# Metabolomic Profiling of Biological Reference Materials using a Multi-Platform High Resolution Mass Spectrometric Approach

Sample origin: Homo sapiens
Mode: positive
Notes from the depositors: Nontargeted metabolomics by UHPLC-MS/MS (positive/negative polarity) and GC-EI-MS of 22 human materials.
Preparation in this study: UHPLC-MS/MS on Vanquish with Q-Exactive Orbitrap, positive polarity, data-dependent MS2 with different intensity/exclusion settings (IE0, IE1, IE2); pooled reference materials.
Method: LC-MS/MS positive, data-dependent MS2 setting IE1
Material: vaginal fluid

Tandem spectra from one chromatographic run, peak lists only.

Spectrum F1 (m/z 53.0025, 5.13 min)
  50.0155 8
  51.0233 22
  53.0026 1000

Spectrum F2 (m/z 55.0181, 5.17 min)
  51.0233 45
  53.0025 457
  53.0389 1000
  55.0181 111

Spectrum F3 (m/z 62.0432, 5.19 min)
  54.6197 25
  59.5211 37
  62.0432 1000

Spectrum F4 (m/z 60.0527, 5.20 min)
  59.9305 9
  60.0446 547
  60.0527 1000
  60.0810 391

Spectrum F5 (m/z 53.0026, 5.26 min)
  50.0155 8
  51.0233 21
  53.0026 1000

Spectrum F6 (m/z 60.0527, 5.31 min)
  59.9306 8
  59.9906 10
  60.0447 668
  60.0528 1000
  60.0810 460

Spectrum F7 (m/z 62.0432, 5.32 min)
  56.8388 23
  59.3114 23
  62.0432 1000

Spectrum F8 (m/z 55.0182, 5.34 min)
  51.0234 44
  53.0025 413
  53.0389 1000
  55.0182 140

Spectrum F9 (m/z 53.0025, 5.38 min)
  50.0155 7
  51.0232 18
  53.0025 1000

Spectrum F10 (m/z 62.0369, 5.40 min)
  52.3246 31
  55.2106 30
  58.6071 36
  62.0369 1000

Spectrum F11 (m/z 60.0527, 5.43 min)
  54.0059 13
  60.0528 1000

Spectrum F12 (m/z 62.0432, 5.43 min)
  52.3950 19
  57.6437 27
  62.0433 1000

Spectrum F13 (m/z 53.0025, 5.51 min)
  50.0155 7
  51.0233 22
  53.0026 1000

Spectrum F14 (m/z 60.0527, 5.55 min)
  53.9894 7
  54.0059 12
  60.0527 1000

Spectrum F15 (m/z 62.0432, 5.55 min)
  59.5215 25
  62.0432 1000

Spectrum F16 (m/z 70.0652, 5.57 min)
  56.9651 159
  67.5100 33
  68.0495 12
  70.0652 1000

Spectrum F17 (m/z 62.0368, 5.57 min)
  54.9512 34
  62.0369 1000

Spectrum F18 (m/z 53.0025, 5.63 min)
  50.0155 7
  51.0233 22
  53.0026 1000

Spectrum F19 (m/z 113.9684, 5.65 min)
  55.9343 14
  68.0496 28
  72.0444 15
  72.0808 50
  72.9371 1000
  73.0468 68
  75.9949 71
  77.0026 33
  77.9919 64
  78.9996 33
  86.0600 16
  86.0712 71
  90.9476 615
  91.0573 271
  104.0820 21
  108.9583 155
  113.9699 169

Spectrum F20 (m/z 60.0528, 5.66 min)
  54.0059 11
  54.0296 7
  60.0528 1000

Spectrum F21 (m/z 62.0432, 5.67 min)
  50.4988 22
  50.5012 26
  62.0433 1000

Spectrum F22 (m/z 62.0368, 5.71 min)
  58.0671 34
  62.0369 1000

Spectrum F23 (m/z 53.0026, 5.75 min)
  50.0155 7
  51.0233 21
  53.0026 1000

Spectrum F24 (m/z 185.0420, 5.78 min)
  56.0498 223
  70.0653 73
  84.0444 199
  85.0476 135
  126.0916 103
  139.0863 138
  161.0039 58
  185.0420 1000

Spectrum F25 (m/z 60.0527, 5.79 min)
  54.0058 9
  57.9160 7
  60.0528 1000

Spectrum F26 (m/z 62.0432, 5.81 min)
  62.0322 158
  62.0369 638
  62.0432 1000

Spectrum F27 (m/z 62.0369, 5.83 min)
  51.9347 32
  53.4307 30
  56.3109 27
  62.0369 1000

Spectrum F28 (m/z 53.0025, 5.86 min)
  50.0154 8
  51.0233 26
  53.0025 1000

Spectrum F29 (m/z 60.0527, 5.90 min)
  54.0058 6
  60.0528 1000

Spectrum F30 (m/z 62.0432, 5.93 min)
  58.2710 26
  62.0433 1000

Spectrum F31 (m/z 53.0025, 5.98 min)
  50.0154 8
  51.0233 20
  53.0026 1000

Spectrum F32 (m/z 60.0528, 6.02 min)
  54.0058 12
  60.0528 1000

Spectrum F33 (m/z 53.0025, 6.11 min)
  50.0154 7
  51.0233 20
  53.0026 1000

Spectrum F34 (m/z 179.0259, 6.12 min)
  57.0777 187
  57.8880 177
  59.0495 257
  107.0854 244
  132.9692 390
  133.1011 341
  161.0594 373
  161.0961 353
  162.0528 260
  179.0249 1000

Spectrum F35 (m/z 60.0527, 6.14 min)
  54.0058 7
  60.0528 1000

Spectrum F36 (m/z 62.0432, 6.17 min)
  50.9901 19
  51.2010 18
  57.2146 22
  59.5214 39
  62.0433 1000

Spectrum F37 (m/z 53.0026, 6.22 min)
  50.0155 8
  51.0233 20
  53.0026 1000

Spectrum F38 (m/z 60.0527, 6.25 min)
  54.0059 9
  60.0528 1000

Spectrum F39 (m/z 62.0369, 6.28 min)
  55.6967 34
  58.4263 37
  62.0369 1000

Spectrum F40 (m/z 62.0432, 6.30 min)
  62.0321 181
  62.0369 697
  62.0433 1000
